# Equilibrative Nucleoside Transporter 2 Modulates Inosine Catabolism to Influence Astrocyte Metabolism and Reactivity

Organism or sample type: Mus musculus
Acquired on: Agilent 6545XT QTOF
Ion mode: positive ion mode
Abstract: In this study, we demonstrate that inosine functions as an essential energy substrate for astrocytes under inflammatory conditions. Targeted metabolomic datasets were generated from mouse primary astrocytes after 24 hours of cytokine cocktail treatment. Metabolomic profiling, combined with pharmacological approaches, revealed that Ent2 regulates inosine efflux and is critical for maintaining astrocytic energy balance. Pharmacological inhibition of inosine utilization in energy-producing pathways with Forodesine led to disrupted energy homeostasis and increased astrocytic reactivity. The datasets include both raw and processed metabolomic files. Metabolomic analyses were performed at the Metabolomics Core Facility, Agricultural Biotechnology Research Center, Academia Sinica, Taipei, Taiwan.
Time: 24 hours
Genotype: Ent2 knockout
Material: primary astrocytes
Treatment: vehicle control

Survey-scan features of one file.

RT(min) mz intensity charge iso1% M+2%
13.19 413.264 3.3e2 - - -
13.19 202.105 3.2e2 - - -
13.20 449.358 3.1e2 - - -
13.20 125.095 2.9e2 - - -
13.20 429.240 2.9e2 - - -
13.21 73.084 2.5e2 - - -
13.24 169.133 2.4e2 - - -
13.26 109.064 5.1e2 - - -
13.26 124.076 4.7e2 - - -
13.26 250.986 3.7e2 - - -
13.26 96.080 3.2e2 - - -
13.27 123.116 3.2e2 - - -
13.29 110.096 3.4e2 - - -
13.31 198.196 2.9e2 - - -
13.32 132.076 3.3e2 - - -
13.33 103.086 8.4e2 - - -
13.34 112.095 4.8e2 - - -
13.34 85.065 3.7e2 - - -
13.34 239.211 2.8e2 - - -
13.34 265.002 2.6e2 - - -
13.34 193.121 3.2e2 - - -
13.34 169.133 3.0e2 - - -
13.35 111.044 3.6e2 - - -
13.35 211.133 2.8e2 - - -
13.37 117.110 5.7e2 - - -
13.37 153.138 4.8e2 - - -
13.38 112.076 3.1e2 - - -
13.39 118.122 3.9e2 - - -
13.40 100.082 2.8e2 - - -
13.42 194.117 4.5e2 - - -
13.43 123.117 3.3e2 - - -
13.43 265.002 2.8e2 - - -
13.44 55.054 4.2e2 - - -
13.45 142.122 4.4e2 - - -
13.47 93.070 3.7e2 - - -
13.47 82.914 3.5e2 - - -
13.49 222.113 3.5e2 - - -
13.49 425.362 3.4e2 - - -
13.49 463.316 3.0e2 - - -
13.49 447.343 2.7e2 - - -
13.49 132.076 2.5e2 - - -
13.49 82.065 3.1e2 - - -
13.49 143.117 3.0e2 - - -
13.50 214.179 4.4e2 - - -
13.50 125.060 2.7e2 - - -
13.53 105.954 4.6e2 - - -
13.53 162.899 2.5e2 - - -
13.55 109.064 4.0e2 - - -
13.55 110.096 4.0e2 - - -
13.56 123.055 2.8e2 - - -
13.57 107.086 3.2e2 - - -
13.57 193.121 2.5e2 - - -
13.59 447.343 2.5e2 - - -
13.61 152.070 4.3e2 - - -
13.61 123.116 3.1e2 - - -
13.62 124.076 4.3e2 - - -
13.62 73.084 3.0e2 - - -
13.63 82.065 3.3e2 - - -
13.64 204.226 3.2e2 - - -
13.64 143.117 3.7e2 - - -
13.64 222.113 3.3e2 - - -
13.65 112.095 3.3e2 - - -
13.65 139.094 3.3e2 - - -
13.66 181.123 3.1e2 - - -
13.67 73.085 3.1e2 - - -
13.67 93.070 3.1e2 - - -
13.67 198.196 2.8e2 - - -
13.68 55.054 4.3e2 - - -
13.69 111.044 3.5e2 - - -
13.69 107.086 2.8e2 - - -
13.71 82.914 3.8e2 - - -
13.72 79.054 2.8e2 - - -
13.73 141.091 2.4e2 - - -
13.74 119.086 2.5e2 - - -
13.75 253.227 2.9e2 - - -
13.77 124.076 4.6e2 - - -
13.77 288.288 3.4e2 - - -
13.77 290.883 3.2e2 - - -
13.80 139.094 3.2e2 - - -
13.82 137.096 2.7e2 - - -
13.83 155.070 2.4e2 - - -
13.84 91.054 4.0e2 - - -
13.84 107.086 3.3e2 - - -
13.84 181.123 2.6e2 - - -
13.85 143.117 5.2e2 - - -
13.88 288.288 3.4e2 - - -
13.91 156.139 4.1e2 - - -
13.93 82.914 3.7e2 - - -
13.93 253.227 3.6e2 - - -
13.94 124.076 4.3e2 - - -
13.94 198.196 3.5e2 - - -
13.95 105.953 3.9e2 - - -
13.95 222.113 3.2e2 - - -
13.97 109.064 4.1e2 - - -
13.99 149.023 4.3e2 - - -
14.00 79.054 3.2e2 - - -
14.02 74.096 5.6e2 - - -
14.03 290.883 3.6e2 - - -
14.05 146.926 2.6e2 - - -
14.06 78.955 2.3e2 - - -
